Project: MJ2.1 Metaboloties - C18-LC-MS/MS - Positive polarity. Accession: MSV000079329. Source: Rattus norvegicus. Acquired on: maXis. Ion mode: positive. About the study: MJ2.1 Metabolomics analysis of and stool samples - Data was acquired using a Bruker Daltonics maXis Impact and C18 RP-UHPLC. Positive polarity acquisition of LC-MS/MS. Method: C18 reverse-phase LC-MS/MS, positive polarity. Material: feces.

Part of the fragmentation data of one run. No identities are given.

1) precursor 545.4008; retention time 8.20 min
mass_to_charge = np.array([217.071, 218.094, 262.864, 264.944, 281.045, 321.280, 369.269, 502.935, 542.505, 545.401])
ab = np.array([7, 6, 6, 7, 6, 7, 7, 7, 6, 100])

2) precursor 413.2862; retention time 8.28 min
mass_to_charge = np.array([100.078, 107.088, 125.032, 135.001, 245.064, 247.094, 302.989, 352.191, 371.239, 413.287])
ab = np.array([32, 21, 22, 19, 23, 23, 23, 21, 20, 100])

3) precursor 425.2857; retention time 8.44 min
mass_to_charge = np.array([101.059, 149.956, 161.003, 184.883, 196.028, 217.991, 343.226, 385.177, 402.249, 425.285])
ab = np.array([7, 7, 7, 7, 7, 6, 11, 9, 7, 100])

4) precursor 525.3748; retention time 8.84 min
mass_to_charge = np.array([147.008, 175.059, 180.058, 184.888, 252.110, 257.085, 288.871, 476.009, 522.596, 525.373])
ab = np.array([14, 10, 11, 30, 10, 13, 10, 10, 19, 100])

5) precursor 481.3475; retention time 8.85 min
mass_to_charge = np.array([172.097, 202.901, 218.062, 274.883, 314.982, 338.115, 339.180, 405.824, 409.081, 481.349])
ab = np.array([17, 11, 11, 10, 10, 11, 14, 12, 11, 100])

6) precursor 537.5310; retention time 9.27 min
mass_to_charge = np.array([89.062, 223.260, 246.114, 281.294, 282.279, 283.283, 299.305, 299.359, 310.312, 359.783])
ab = np.array([10, 8, 8, 15, 100, 26, 16, 7, 17, 7])

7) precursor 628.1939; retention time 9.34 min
mass_to_charge = np.array([223.063, 225.045, 281.052, 285.009, 299.061, 341.016, 355.070, 356.070, 357.067, 359.028])
ab = np.array([55, 39, 26, 32, 63, 22, 100, 44, 21, 22])

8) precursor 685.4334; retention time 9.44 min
mass_to_charge = np.array([107.967, 174.092, 184.883, 190.908, 191.907, 225.881, 311.260, 403.211, 550.728, 685.430])
ab = np.array([8, 5, 8, 6, 5, 7, 6, 5, 7, 100])

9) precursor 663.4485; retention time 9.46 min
mass_to_charge = np.array([284.814, 439.201, 440.206, 495.268, 496.263, 551.325, 552.332, 607.386, 608.388, 663.450])
ab = np.array([17, 54, 22, 100, 44, 69, 17, 33, 24, 29])

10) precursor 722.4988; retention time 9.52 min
mass_to_charge = np.array([284.814, 439.201, 495.268, 551.324, 552.318, 607.398, 609.396, 685.434, 685.716, 686.443])
ab = np.array([15, 16, 21, 17, 29, 17, 16, 100, 20, 21])

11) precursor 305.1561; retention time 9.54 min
mass_to_charge = np.array([80.047, 112.056, 113.062, 116.972, 167.084, 184.887, 191.132, 228.912, 289.111, 305.156])
ab = np.array([14, 16, 15, 13, 12, 19, 12, 13, 14, 100])

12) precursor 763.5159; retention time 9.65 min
mass_to_charge = np.array([97.075, 101.071, 102.072, 139.048, 186.118, 193.149, 262.851, 284.807, 465.729, 525.352])
ab = np.array([10, 100, 15, 9, 10, 9, 9, 12, 9, 9])
